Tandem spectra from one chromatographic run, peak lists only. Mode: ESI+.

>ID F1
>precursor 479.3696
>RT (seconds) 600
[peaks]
108.147 = 99, 165.112 = 100, 236.055 = 281,
237.059 = 100, 292.119 = 368, 318.124 = 102,
349.181 = 113, 477.242 = 100, 477.351 = 137,
479.371 = 999

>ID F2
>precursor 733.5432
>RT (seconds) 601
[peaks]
357.263 = 145, 369.191 = 112, 394.200 = 112,
572.390 = 191, 591.526 = 149, 672.519 = 126,
674.433 = 158, 730.494 = 225, 731.481 = 210,
733.542 = 999

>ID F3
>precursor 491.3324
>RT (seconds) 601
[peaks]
199.135 = 100, 223.227 = 122, 236.065 = 114,
236.126 = 100, 267.084 = 166, 379.210 = 375,
379.258 = 127, 489.298 = 183, 489.332 = 174,
491.335 = 999

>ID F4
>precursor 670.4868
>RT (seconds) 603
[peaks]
182.080 = 384, 228.088 = 531, 322.207 = 497,
340.208 = 416, 350.280 = 338, 396.267 = 335,
498.342 = 511, 610.466 = 927, 668.495 = 999,
670.496 = 335

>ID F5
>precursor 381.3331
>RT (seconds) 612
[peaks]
111.037 = 114, 115.030 = 90, 178.126 = 102,
204.077 = 92, 215.254 = 99, 316.671 = 104,
323.332 = 106, 351.192 = 85, 367.352 = 102,
381.333 = 999

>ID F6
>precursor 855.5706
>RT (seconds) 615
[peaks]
378.194 = 146, 379.197 = 120, 415.221 = 265,
433.226 = 162, 688.471 = 175, 691.437 = 129,
800.547 = 141, 851.527 = 148, 853.579 = 119,
855.568 = 999

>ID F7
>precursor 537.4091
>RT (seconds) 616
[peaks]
104.064 = 81, 127.042 = 88, 133.111 = 79,
255.157 = 195, 281.294 = 89, 282.273 = 172,
283.278 = 97, 371.162 = 108, 535.407 = 75,
537.411 = 999

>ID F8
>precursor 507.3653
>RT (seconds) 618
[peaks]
281.102 = 40, 282.284 = 44, 283.111 = 44,
360.383 = 39, 393.225 = 101, 394.230 = 65,
395.243 = 160, 396.241 = 68, 505.347 = 238,
507.364 = 999

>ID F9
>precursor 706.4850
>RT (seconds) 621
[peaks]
280.110 = 51, 603.464 = 54, 625.498 = 55,
646.462 = 282, 647.469 = 107, 648.376 = 70,
703.445 = 86, 703.517 = 143, 704.448 = 107,
706.483 = 999

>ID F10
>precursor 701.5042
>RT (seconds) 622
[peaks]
122.096 = 219, 175.133 = 158, 217.122 = 188,
225.075 = 198, 264.121 = 225, 267.086 = 292,
285.093 = 304, 645.447 = 163, 698.952 = 158,
701.505 = 999

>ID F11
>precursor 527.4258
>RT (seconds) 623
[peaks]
87.982 = 64, 107.963 = 71, 142.092 = 72,
184.888 = 64, 242.282 = 71, 255.187 = 64,
293.028 = 72, 525.362 = 98, 525.412 = 105,
527.426 = 999

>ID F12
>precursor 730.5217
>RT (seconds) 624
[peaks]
111.079 = 77, 451.296 = 78, 561.325 = 101,
616.378 = 93, 618.395 = 218, 686.445 = 130,
727.970 = 86, 728.505 = 210, 729.016 = 75,
730.522 = 999

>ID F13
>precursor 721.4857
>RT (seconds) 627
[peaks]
267.086 = 148, 550.350 = 167, 585.544 = 159,
659.460 = 226, 661.487 = 256, 662.464 = 233,
685.441 = 196, 717.524 = 171, 719.478 = 491,
721.490 = 999

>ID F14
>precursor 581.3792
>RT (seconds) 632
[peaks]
151.156 = 109, 253.128 = 105, 282.286 = 105,
348.348 = 100, 397.239 = 134, 469.251 = 469,
470.249 = 141, 578.410 = 129, 578.665 = 109,
581.381 = 999

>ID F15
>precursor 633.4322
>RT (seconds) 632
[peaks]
177.087 = 186, 409.178 = 165, 477.322 = 167,
521.305 = 447, 522.305 = 152, 523.319 = 159,
630.509 = 191, 631.411 = 194, 631.532 = 203,
633.432 = 999

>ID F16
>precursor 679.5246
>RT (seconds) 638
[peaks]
251.142 = 323, 297.147 = 302, 391.257 = 999,
409.264 = 486, 521.389 = 452, 522.395 = 463,
595.460 = 526, 621.410 = 423, 677.416 = 618,
677.488 = 310

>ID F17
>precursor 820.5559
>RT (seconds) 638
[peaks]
476.267 = 999, 518.272 = 354, 541.312 = 268,
588.389 = 345, 614.438 = 250, 648.414 = 360,
760.524 = 222, 816.561 = 438, 817.563 = 613,
820.547 = 685

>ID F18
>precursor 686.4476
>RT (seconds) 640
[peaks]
200.119 = 419, 269.095 = 430, 309.131 = 687,
519.364 = 731, 603.440 = 514, 683.444 = 653,
683.497 = 753, 684.448 = 871, 684.485 = 977,
686.457 = 999

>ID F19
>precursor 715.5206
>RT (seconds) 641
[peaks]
63.970 = 168, 140.078 = 172, 179.106 = 182,
267.088 = 283, 310.199 = 204, 317.146 = 185,
377.198 = 187, 421.263 = 261, 603.401 = 177,
715.523 = 999

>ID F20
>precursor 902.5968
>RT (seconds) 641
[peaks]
117.092 = 243, 210.892 = 146, 424.183 = 136,
701.510 = 154, 737.904 = 136, 842.581 = 146,
899.585 = 294, 900.579 = 493, 900.624 = 222,
902.599 = 999

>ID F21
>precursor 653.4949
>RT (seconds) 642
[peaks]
236.243 = 136, 249.209 = 136, 283.278 = 176,
299.313 = 160, 316.181 = 154, 483.263 = 130,
650.452 = 182, 651.474 = 237, 651.575 = 136,
653.496 = 999

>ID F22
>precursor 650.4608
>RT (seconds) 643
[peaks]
163.115 = 480, 322.132 = 422, 323.298 = 506,
337.137 = 428, 535.319 = 532, 587.446 = 474,
647.441 = 902, 647.995 = 500, 648.452 = 779,
650.463 = 999

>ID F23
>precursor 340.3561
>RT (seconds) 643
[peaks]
97.099 = 133, 113.015 = 121, 114.096 = 130,
125.095 = 163, 130.123 = 114, 155.965 = 184,
181.833 = 179, 284.286 = 119, 301.208 = 154,
340.356 = 999

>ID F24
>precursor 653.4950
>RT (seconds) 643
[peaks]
213.107 = 84, 267.086 = 97, 283.257 = 85,
368.852 = 92, 469.793 = 82, 555.311 = 96,
650.456 = 144, 651.475 = 90, 651.512 = 142,
653.495 = 999

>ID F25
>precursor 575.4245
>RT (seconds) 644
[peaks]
85.099 = 184, 130.157 = 275, 189.093 = 160,
295.186 = 260, 465.286 = 214, 466.317 = 169,
572.463 = 174, 573.425 = 253, 573.488 = 233,
575.426 = 999

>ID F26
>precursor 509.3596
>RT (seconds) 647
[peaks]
211.078 = 60, 323.199 = 44, 356.194 = 52,
397.236 = 284, 398.237 = 88, 469.332 = 52,
470.327 = 49, 506.331 = 45, 507.331 = 102,
509.360 = 999

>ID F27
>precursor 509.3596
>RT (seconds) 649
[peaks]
144.066 = 43, 284.925 = 44, 285.108 = 110,
329.175 = 48, 353.794 = 48, 397.234 = 355,
398.239 = 107, 469.330 = 83, 507.342 = 48,
509.360 = 999

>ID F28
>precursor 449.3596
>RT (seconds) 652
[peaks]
153.125 = 173, 162.999 = 160, 173.081 = 143,
275.109 = 160, 310.339 = 150, 336.245 = 153,
381.302 = 163, 447.289 = 279, 447.381 = 185,
449.359 = 999

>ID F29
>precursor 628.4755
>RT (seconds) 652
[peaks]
149.060 = 520, 177.056 = 301, 195.064 = 659,
221.043 = 587, 239.054 = 999, 240.060 = 318,
241.071 = 392, 296.121 = 291, 313.131 = 380,
521.309 = 229

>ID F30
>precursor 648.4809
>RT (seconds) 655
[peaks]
177.088 = 809, 190.121 = 486, 245.115 = 446,
286.143 = 918, 304.155 = 480, 309.204 = 431,
378.226 = 999, 379.230 = 503, 406.222 = 889,
648.479 = 868

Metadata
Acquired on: maXis
Study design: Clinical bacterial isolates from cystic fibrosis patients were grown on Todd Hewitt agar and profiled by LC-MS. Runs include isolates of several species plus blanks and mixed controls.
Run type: blank
Title: CF Strains Todd Hewitt Agar
